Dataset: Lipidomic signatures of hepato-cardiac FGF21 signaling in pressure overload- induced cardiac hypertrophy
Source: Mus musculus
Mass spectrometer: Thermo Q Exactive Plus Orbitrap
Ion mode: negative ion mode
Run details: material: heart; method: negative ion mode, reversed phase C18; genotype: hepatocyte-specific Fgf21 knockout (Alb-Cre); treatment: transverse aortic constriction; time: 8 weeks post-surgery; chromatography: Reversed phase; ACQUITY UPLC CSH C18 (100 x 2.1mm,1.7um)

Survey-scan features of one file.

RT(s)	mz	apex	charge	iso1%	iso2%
1127	609.0385	6.7e4	-	-	-
1127	217.0977	6.6e4	-	-	-
1127	537.0386	6.1e4	-	-	-
1127	367.0205	5.9e4	-	-	-
1127	467.0342	5.8e4	-	-	-
1128	321.0183	6.1e4	-	-	-
1128	381.2323	1.2e5	-	-	-
1128	266.1515	1.1e5	-	-	-
1128	659.3430	9.1e4	-	-	-
1128	1045.8609	7.6e4	-	-	-
1128	183.0090	7.1e4	-	-	-
1128	485.0247	6.8e4	-	-	-
1128	279.0064	6.2e4	-	-	-
1128	427.0210	5.8e4	-	-	-
1129	309.1747	3.4e5	1	19	-
1129	397.0310	7.1e4	-	-	-
1130	609.5580	1.0e5	-	-	-
1130	581.0443	6.2e4	-	-	-
1130	279.1638	3.2e5	-	-	-
1130	297.1467	3.1e5	1	16	36
1130	353.2009	2.6e5	-	-	-
1130	742.6326	2.1e5	1	51	-
1130	181.0529	9.5e4	-	-	-
1130	735.5825	7.2e4	-	-	-
1130	701.5848	6.5e4	-	-	-
1130	607.0596	6.4e4	-	-	-
1130	363.0094	6.3e4	-	-	-
1130	483.0456	6.1e4	-	-	-
1131	763.6045	3.7e5	1	35	-
1131	729.6162	3.2e5	1	52	-
1131	293.1797	3.2e5	1	17	-
1131	746.6076	2.6e5	-	-	-
1131	341.1962	1.5e5	-	-	-
1131	581.5269	9.0e4	-	-	-
1131	401.0426	7.6e4	-	-	-
1131	230.9877	7.1e4	-	-	-
1131	435.0276	7.0e4	-	-	-
1131	308.9984	7.0e4	-	-	-
1131	621.0382	6.3e4	-	-	-
1131	441.2533	5.9e4	-	-	-
1132	307.1953	8.9e4	-	-	-
1132	726.6460	7.5e4	-	-	-
1132	541.0508	6.8e4	-	-	-
1132	317.0066	6.5e4	-	-	-
1132	389.0065	6.5e4	-	-	-
1132	295.1376	6.4e4	-	-	-
1132	627.0291	5.9e4	-	-	-
1133	275.1406	6.8e4	-	-	-
1133	623.0542	6.7e4	-	-	-
1133	379.2694	6.5e4	-	-	-
1133	567.0283	6.3e4	-	-	-
1133	397.2270	1.3e5	-	-	-
1133	595.0228	7.0e4	-	-	-
1133	385.0113	6.0e4	-	-	-
1133	1028.8693	5.9e4	-	-	-
1133	507.0285	5.8e4	-	-	-
1134	353.2161	1.2e5	-	-	-
1134	159.0844	1.0e5	-	-	-
1134	367.2318	9.5e4	-	-	-
1134	709.6476	7.0e4	-	-	-
1134	523.0603	6.1e4	-	-	-
1134	587.0357	5.8e4	-	-	-
1134	667.0605	5.8e4	-	-	-
1135	527.0350	8.9e4	-	-	-
1135	571.0409	6.2e4	-	-	-
1135	207.0768	5.8e4	-	-	-
1135	210.8478	1.6e5	-	-	-
1135	214.0979	8.1e4	-	-	-
1135	509.0441	7.7e4	-	-	-
1135	577.0321	6.9e4	-	-	-
1135	175.0866	6.6e4	-	-	-
1136	477.0383	8.9e4	-	-	-
1137	173.1002	9.0e4	-	-	-
1137	449.0071	7.4e4	-	-	-
1137	375.0293	6.4e4	-	-	-
1137	491.0540	6.4e4	-	-	-
1137	399.0105	9.4e4	-	-	-
1137	152.9956	7.2e4	-	-	-
1137	345.0384	6.1e4	-	-	-
1138	331.0231	1.2e5	-	-	-
1138	226.9944	1.1e5	-	-	-
1138	445.0322	9.7e4	-	-	-
1138	545.0257	8.0e4	-	-	-
1139	299.0163	1.6e5	-	-	-
1139	349.0136	1.6e5	-	-	-
1139	220.9874	1.6e5	-	-	-
1139	212.1034	1.4e5	-	-	-
1139	170.9863	1.3e5	-	-	-
1139	229.1190	1.1e5	-	-	-
1139	252.9941	1.1e5	-	-	-
1139	209.0036	1.1e5	-	-	-
1139	413.0262	1.0e5	-	-	-
1139	212.9974	1.0e5	-	-	-
1139	367.0042	9.8e4	-	-	-
1139	495.0289	9.3e4	-	-	-
1139	431.0164	9.1e4	-	-	-
1139	427.0415	8.7e4	-	-	-
1139	230.1031	8.3e4	-	-	-
1139	253.0104	8.2e4	-	-	-
1139	361.0140	7.7e4	-	-	-
